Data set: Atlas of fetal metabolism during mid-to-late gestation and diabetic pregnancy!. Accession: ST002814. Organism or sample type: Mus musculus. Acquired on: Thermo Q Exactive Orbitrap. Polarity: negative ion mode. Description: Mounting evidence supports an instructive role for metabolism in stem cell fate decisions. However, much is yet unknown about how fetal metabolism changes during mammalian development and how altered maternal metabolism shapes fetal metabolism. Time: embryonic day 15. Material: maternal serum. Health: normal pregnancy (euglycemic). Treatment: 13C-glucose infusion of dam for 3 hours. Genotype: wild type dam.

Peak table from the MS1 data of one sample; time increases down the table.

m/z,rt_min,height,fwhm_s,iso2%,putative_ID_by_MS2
192.0651,2.04,2.6e6,26,-,
131.0697,2.04,8.2e5,44,-,
103.0384,2.09,8.1e5,29,-,
173.0141,2.09,7.6e5,12,-,
172.9898,2.14,7.9e7,20,4,
101.0592,2.14,3.3e6,48,-,
190.0528,2.14,7.1e5,45,-,
156.0650,2.14,6.0e5,48,-,
173.9893,2.14,6.0e5,17,-,
93.0325,2.14,5.8e5,20,-,
148.9992,2.19,1.8e6,27,-,
115.0384,2.19,7.9e5,36,-,
280.2160,2.19,6.0e5,26,-,
91.0204,2.19,5.4e5,27,-,
178.0494,2.23,2.5e6,42,-,
186.1120,2.23,5.3e5,55,-,
245.0920,2.38,5.1e5,46,-,
121.0278,2.38,5.1e5,52,-,
99.0435,2.43,6.3e5,40,-,
188.9848,2.49,5.6e6,18,4,
117.0541,2.49,1.6e6,55,-,
125.0340,2.49,5.5e5,37,-,
188.0702,2.59,7.4e5,37,-,
87.0436,2.64,3.3e6,43,-,
151.0496,2.64,4.9e5,31,-,
124.9898,2.74,2.9e6,28,4,
202.0495,2.74,1.4e6,31,-,
85.0279,2.84,6.9e5,40,-,
133.9901,3.00,8.4e5,28,5,
204.0652,3.10,3.1e6,31,-,
227.9959,3.10,7.1e5,24,5,
212.0009,3.41,2.5e7,22,4,
87.0072,3.41,7.2e5,35,-,
73.0279,3.47,8.2e5,38,-,
402.0118,3.52,1.0e6,16,4,
189.0025,3.62,9.2e5,38,-,
117.0177,3.62,6.7e5,38,-,
379.0138,3.62,5.3e5,19,5,
356.0277,3.68,5.8e5,22,5,
166.0163,3.73,3.8e6,48,4,
89.0228,3.73,9.6e5,22,-,
130.0493,3.73,4.9e5,48,-,
112.0500,3.79,6.3e5,32,3,
103.0384,3.89,9.6e6,51,1,
92.0328,3.89,2.6e6,10,-,
181.0491,3.89,1.8e6,41,-,
90.0260,3.89,1.2e6,19,-,
164.0701,3.95,7.1e6,29,1,
89.0002,3.95,6.6e5,13,-,
111.0183,4.00,2.0e6,41,-,
89.0190,4.00,6.8e5,28,-,
89.0147,4.05,1.4e6,13,-,
89.0284,4.05,5.7e5,22,-,
89.0179,4.05,5.1e5,16,-,
89.0228,4.10,1.5e8,28,6,
187.0403,4.10,3.7e6,22,12,
190.0504,4.10,1.5e6,22,5,
186.0439,4.10,8.4e5,22,88,
135.0646,4.10,7.8e5,31,-,
160.0598,4.10,6.2e5,47,-,
130.0855,4.10,5.2e5,10,-,
89.0228,4.16,1.5e8,9,6,
92.0328,4.16,3.7e7,31,1,
90.0261,4.16,1.7e7,25,3,
166.0527,4.16,3.0e6,122,-,
89.0321,4.21,2.2e6,38,38,
89.0132,4.21,2.1e6,22,-,
89.0003,4.21,1.7e6,12,6,
89.0257,4.21,1.1e6,28,82,
89.0164,4.21,4.9e5,22,-,
89.0444,4.26,1.5e6,12,59,
89.0456,4.31,1.5e6,16,7,
89.0008,4.31,1.4e6,16,-,
193.0702,4.36,7.0e6,25,1,
135.0295,4.36,1.5e6,25,-,
130.0857,4.42,1.4e7,44,-,
166.0527,4.42,2.9e6,99,-,
116.0336,4.42,5.2e5,28,-,
90.0262,4.47,1.1e7,25,-,
128.0336,4.47,2.4e6,13,7,
152.0006,4.47,1.3e6,19,4,
196.0712,4.47,5.2e5,31,-,
89.0228,4.52,7.5e7,19,-,
103.0133,4.52,1.7e6,28,1,
119.0333,4.52,8.1e5,53,-,
306.0566,4.62,1.0e6,25,2,
89.0228,4.67,4.2e7,16,-,
146.9643,4.67,1.1e6,19,-,
178.0705,4.73,9.9e5,28,-,
155.0081,4.73,5.9e5,28,-,
148.0421,4.78,3.2e6,13,4,
187.0709,4.83,2.0e6,25,17,
144.0285,4.88,4.7e5,21,10,
146.0443,4.93,1.8e6,24,1,
203.0811,4.98,7.7e6,24,-,
189.0389,5.03,6.5e5,18,-,
221.0652,5.03,6.2e5,28,-,
124.9898,5.08,7.9e6,24,4,
325.0349,5.19,9.2e5,19,5,
199.0362,5.24,4.5e7,31,1,
399.0808,5.24,1.1e7,18,3,
163.0596,5.29,5.5e6,31,1,
421.0628,5.29,6.7e5,28,-,
391.0631,5.34,1.8e6,24,5,
221.0182,5.34,4.8e5,40,-,
383.0451,5.39,5.3e5,15,-,
191.0183,5.44,1.1e7,34,1,
129.0177,5.44,4.6e6,37,1,
443.1053,5.44,9.5e5,28,4,
116.0701,5.49,7.4e6,22,-,
243.0611,5.49,1.7e6,31,2,Pseudouridine; C9H12N2O6 [M-H]-
351.0696,5.49,7.5e5,25,-,
294.9921,5.49,5.4e5,44,3,
94.9790,5.54,2.4e6,301,-,
151.0246,5.54,2.0e6,34,-,
373.0012,5.59,5.5e5,56,-,
114.0545,5.81,2.5e6,22,2,
131.0446,5.91,1.5e6,25,-,
88.0388,5.91,1.4e6,25,-,
180.0651,5.97,4.3e6,25,-,
222.0969,6.12,9.3e5,25,-,
173.0916,6.23,1.2e6,19,-,
163.0233,6.33,4.8e5,43,-,
303.0570,6.38,5.0e5,22,-,
167.0194,6.44,3.0e7,16,-,
335.0481,6.44,1.1e7,22,1,C10H7N8O6-
357.0298,6.44,7.0e5,19,-,C10H6N8NaO6-
96.9682,6.49,3.9e6,9,-,
224.9783,6.54,5.0e5,15,-,
135.0282,6.59,4.8e6,52,-,
246.9460,6.59,3.2e6,18,103,
166.9972,6.59,5.6e5,18,-,
166.9615,6.59,5.1e5,12,-,
167.0194,6.64,7.2e7,15,1,
202.9963,6.64,1.2e6,15,-,
168.0169,6.64,9.9e5,18,-,
293.0535,6.64,5.4e5,21,31,
157.0352,6.69,2.4e7,15,1,
280.1026,6.69,4.8e6,15,5,
217.0467,6.69,3.0e6,18,44,
208.9332,6.69,2.4e6,15,-,
238.9596,6.69,1.1e6,15,-,
236.9616,6.69,1.1e6,15,-,
210.9302,6.69,9.0e5,15,-,
286.1227,6.69,8.2e5,15,-,
166.9956,6.69,7.8e5,12,-,
245.0421,6.69,6.8e5,15,28,
92.9264,6.69,6.4e5,33,-,
166.9636,6.69,5.3e5,21,-,
94.9235,6.69,5.2e5,33,-,
96.9682,6.74,2.5e7,24,37,
118.0494,6.74,1.1e7,12,-,
193.0119,6.74,5.2e6,15,34,
308.0974,6.74,2.0e6,12,-,
80.9152,6.74,1.5e6,36,-,
246.0560,6.74,1.3e6,30,40,
114.0291,6.74,6.6e5,15,-,
319.0049,6.74,5.0e5,15,35,
78.9173,6.79,1.4e6,33,-,
203.0660,6.79,7.6e5,21,-,
258.9812,6.84,5.3e6,27,98,
363.0780,6.84,1.1e6,15,-,
265.0013,6.84,9.4e5,27,-,
266.9993,6.84,9.1e5,27,-,
198.0596,6.89,5.5e6,24,12,
201.0697,6.89,2.7e6,27,-,
399.0929,6.89,8.1e5,15,22,
195.1229,6.89,5.8e5,12,-,
195.0496,6.94,7.1e7,27,9,
89.0228,6.94,6.6e6,12,-,
383.0983,6.94,4.4e6,21,18,
382.1022,6.94,1.1e6,21,-,
375.1128,6.94,1.0e6,21,18,
389.1186,6.94,9.6e5,21,10,
386.1081,6.94,5.9e5,21,15,
154.0606,6.99,7.3e6,21,-,
165.0389,6.99,5.2e6,27,-,
113.0228,6.99,5.0e6,12,-,
215.1129,6.99,1.1e6,40,34,
195.0214,6.99,6.5e5,15,10,
353.0877,6.99,5.6e5,21,-,
195.1199,6.99,4.8e5,18,-,
92.0329,7.04,1.8e6,15,-,
215.0672,7.04,1.6e6,24,-,
282.0641,7.04,9.3e5,27,6,
214.9455,7.04,9.0e5,27,53,
195.0780,7.04,5.5e5,18,-,
217.0649,7.04,5.4e5,24,-,
223.0486,7.09,9.8e6,43,-,
218.0413,7.09,4.5e6,46,-,
215.0207,7.09,1.3e6,37,-,
215.0229,7.09,1.3e6,37,-,
130.0493,7.09,9.0e5,24,-,
222.0453,7.09,8.7e5,43,-,
181.9644,7.09,7.5e5,28,-,
292.0347,7.09,6.6e5,18,-,
221.0426,7.09,5.3e5,37,-,
215.0315,7.14,1.6e8,43,34,
221.0516,7.14,3.1e7,43,-,
220.0481,7.14,2.5e6,46,-,
219.0354,7.14,2.1e6,43,-,
220.0386,7.14,1.6e6,46,-,
123.9688,7.14,5.9e5,12,-,
282.0504,7.14,5.8e5,24,-,
88.0388,7.19,4.0e6,21,3,
130.0605,7.19,3.2e6,21,-,
310.1242,7.19,2.0e6,21,6,
373.1237,7.19,1.6e6,42,-,
147.0668,7.19,1.4e6,9,-,
215.0423,7.19,1.2e6,43,-,
214.9951,7.19,1.2e6,34,48,
215.0402,7.19,8.7e5,37,-,
124.0057,7.24,8.1e7,31,4,
179.0546,7.24,1.8e7,34,4,
89.0229,7.24,1.3e7,18,3,
113.0228,7.24,8.4e6,28,4,
101.0228,7.24,6.6e6,37,2,
304.0695,7.24,6.1e6,31,4,
119.0334,7.24,5.4e6,37,-,
249.0209,7.24,4.6e6,25,9,
71.0123,7.24,4.3e6,34,-,
161.0439,7.24,3.8e6,37,5,
92.0329,7.24,2.6e6,27,-,
131.0333,7.24,1.6e6,34,-,
215.1169,7.24,1.3e6,24,35,
310.0896,7.24,1.3e6,31,-,
105.0362,7.24,1.2e6,34,-,
149.0438,7.24,1.0e6,34,-,
74.0223,7.24,9.4e5,34,-,
123.0468,7.24,9.2e5,37,-,
307.1134,7.24,8.2e5,31,18,
167.0641,7.24,7.9e5,34,-,
87.0072,7.24,7.1e5,39,-,
149.0534,7.24,5.3e5,34,-,
499.0494,7.24,4.9e5,22,-,
359.1180,7.29,4.3e6,28,11,
185.0747,7.29,3.5e6,34,-,
143.0333,7.29,2.9e6,34,-,
214.9976,7.29,1.7e6,51,-,
365.1379,7.29,1.6e6,28,6,
118.0395,7.29,1.6e6,34,-,
123.9904,7.29,1.0e6,18,-,
85.0279,7.29,8.0e5,39,-,
124.0416,7.29,7.4e5,31,-,
124.0010,7.29,6.6e5,28,-,
95.0122,7.29,6.0e5,34,-,
125.0051,7.29,5.4e5,31,-,
182.0647,7.29,5.1e5,34,-,
366.1072,7.34,1.2e6,42,-,
124.0019,7.34,5.3e5,24,-,
145.0602,7.39,3.9e7,24,15,
148.0702,7.39,1.8e6,24,8,
271.0029,7.39,1.3e6,31,-,
127.0496,7.39,1.0e6,24,-,
124.0203,7.39,9.8e5,34,-,
175.0233,7.39,5.2e5,21,-,
325.1238,7.45,6.8e6,21,23,
367.1034,7.45,4.6e6,42,12,
94.9790,7.45,2.1e6,257,-,
123.9906,7.45,7.8e5,21,-,
145.0127,7.45,6.4e5,60,-,
128.0337,7.45,6.1e5,30,-,
292.0574,7.45,5.0e5,18,-,
145.0406,7.45,4.9e5,24,-,
131.0446,7.50,2.4e6,21,-,
331.1439,7.50,1.3e6,21,20,
328.1339,7.50,7.9e5,21,-,
311.1083,7.50,6.5e5,15,-,
193.0340,7.50,5.6e5,48,-,
547.1660,7.50,5.1e5,39,18,
215.0659,7.55,9.8e6,15,-,
132.0286,7.55,7.2e6,12,-,
395.1288,7.55,9.5e5,12,-,
306.0754,7.55,6.6e5,33,-,
365.1189,7.55,5.5e5,15,-,
286.0592,7.60,1.7e7,15,5,
247.0924,7.60,6.5e6,11,-,
245.0113,7.60,2.6e6,24,5,
164.5095,7.60,1.5e6,27,-,
305.0979,7.60,1.3e6,11,-,
263.0081,7.60,8.3e5,11,-,
166.0163,7.60,8.2e5,15,-,
324.0920,7.60,5.9e5,15,-,
289.0691,7.60,5.3e5,15,-,
275.0222,7.60,5.0e5,21,-,
188.0550,7.65,1.4e6,18,-,
419.0603,7.65,7.0e5,15,-,
509.0912,7.69,1.1e7,15,8,
475.0973,7.69,2.1e6,18,19,
515.1113,7.69,2.0e6,15,-,
454.0431,7.69,1.2e6,18,-,
163.9532,7.69,7.0e5,12,-,
584.0780,7.69,6.9e5,15,-,
512.1014,7.69,5.8e5,15,-,
329.1908,7.75,1.4e6,19,-,
164.0665,7.75,1.2e6,22,-,
328.8724,7.75,1.2e6,19,-,
164.0343,7.75,1.1e6,12,-,
329.0454,7.75,9.8e5,25,-,
290.9545,7.75,9.5e5,28,-,
291.0957,7.75,8.2e5,37,-,
164.0022,7.75,7.5e5,15,-,
989.1017,7.75,6.2e5,15,-,
659.5666,7.75,5.5e5,12,-,
351.0107,7.75,5.3e5,31,-,
329.0291,7.80,2.1e8,25,2,
291.0823,7.80,1.6e8,37,2,
164.0100,7.80,1.3e8,25,-,
659.0651,7.80,7.6e6,18,6,
721.0656,7.80,6.0e6,18,8,
333.0217,7.80,4.2e6,25,-,
166.0064,7.80,2.9e6,21,-,
494.0470,7.80,2.5e6,15,-,
165.0080,7.80,9.3e5,21,-,
621.1183,7.80,7.4e5,21,-,
434.0710,7.80,5.6e5,18,-,
157.5214,7.80,5.2e5,12,-,
82.2574,7.80,5.2e5,25,-,
486.0582,7.85,2.3e6,22,-,
328.9627,7.85,1.4e6,25,-,
163.9874,7.85,1.3e6,25,-,
291.0270,7.85,1.2e6,37,-,
145.0364,7.85,1.1e6,31,-,
651.0765,7.85,9.9e5,19,-,
291.0651,7.85,9.4e5,34,-,
164.0032,7.85,8.9e5,25,-,
104.0337,7.85,7.7e5,28,-,
146.0442,7.85,7.5e5,28,-,
973.1242,7.85,7.0e5,19,33,
329.0669,7.85,5.0e5,28,-,
329.1014,7.85,4.8e5,25,-,
156.0212,7.90,5.4e7,25,-,
643.0877,7.90,9.9e6,19,18,
705.0882,7.90,1.1e6,19,24,
312.9925,7.90,8.6e5,27,-,
478.0695,7.90,8.4e5,19,-,
497.0421,7.90,7.1e5,25,-,
313.1076,7.90,6.6e5,16,19,
313.0665,7.90,5.3e5,34,-,
313.0517,7.95,1.2e8,27,12,C8H13N2O11-
157.0200,7.95,6.4e6,25,-,
627.1101,7.95,3.6e6,22,37,
329.1862,7.95,8.2e5,34,-,
156.0427,7.95,5.7e5,27,-,
313.1126,8.00,9.4e5,27,13,
131.0810,8.00,7.0e5,25,-,
313.0367,8.00,5.3e5,13,-,
174.0869,8.06,2.0e6,28,-,
174.0392,8.06,1.7e6,22,-,
313.1990,8.06,7.5e5,27,-,
175.0901,8.06,4.9e5,25,-,
343.9933,8.11,2.5e6,28,-,
315.0402,8.16,5.3e6,47,2,
352.9954,8.16,1.6e6,21,-,
159.0282,8.16,5.8e5,22,-,
175.9933,8.16,4.7e5,25,-,
354.9920,8.21,8.5e5,21,70,
351.9958,8.21,8.3e5,21,-,
171.0048,8.26,8.1e5,22,-,
347.9991,8.31,1.8e6,21,-,
233.0767,8.31,1.4e6,28,-,
191.0183,8.36,1.0e7,31,2,
129.0177,8.36,4.4e6,34,2,
347.0015,8.36,1.6e6,22,-,
383.0452,8.36,8.7e5,25,6,
87.0072,8.36,5.9e5,34,-,
348.9960,8.36,5.5e5,22,16,
209.0290,8.41,4.0e6,34,1,
401.0555,8.41,1.4e6,25,6,
419.0662,8.41,9.1e5,22,7,
239.0154,8.41,8.8e5,25,9,
147.0283,8.47,8.3e6,28,4,
119.0244,8.47,7.5e5,22,-,
117.0178,8.52,7.4e6,22,-,
118.0211,8.52,1.5e6,22,27,
353.1477,8.57,6.2e5,32,-,
145.0127,8.68,8.9e6,19,15,
101.0228,8.68,2.2e6,19,-,
96.9680,8.68,2.0e6,10,-,
193.0339,8.68,6.1e5,50,8,
102.0262,8.68,5.3e5,16,-,
307.0060,8.79,8.9e5,16,-,
288.9956,8.79,8.1e5,16,-,
96.9680,8.89,3.1e7,22,1,
194.9450,8.89,1.9e7,22,2,
292.9224,8.89,1.0e7,22,2,
176.9344,8.89,4.3e6,22,-,
78.9575,8.89,2.7e6,28,-,
390.8988,8.89,2.1e6,22,-,
115.0020,8.89,1.1e6,9,-,
512.8203,8.89,1.1e6,22,4,
179.0546,8.89,1.0e6,28,-,
610.7970,8.89,6.6e5,22,9,
412.8805,8.89,6.0e5,35,-,
488.8750,8.89,5.0e5,22,-,
133.0126,9.00,5.5e7,13,-,
190.0342,9.00,3.0e6,25,1,
230.9899,9.00,6.4e5,22,11,
288.0115,9.00,5.1e5,22,-,
134.0160,9.05,1.3e7,25,26,
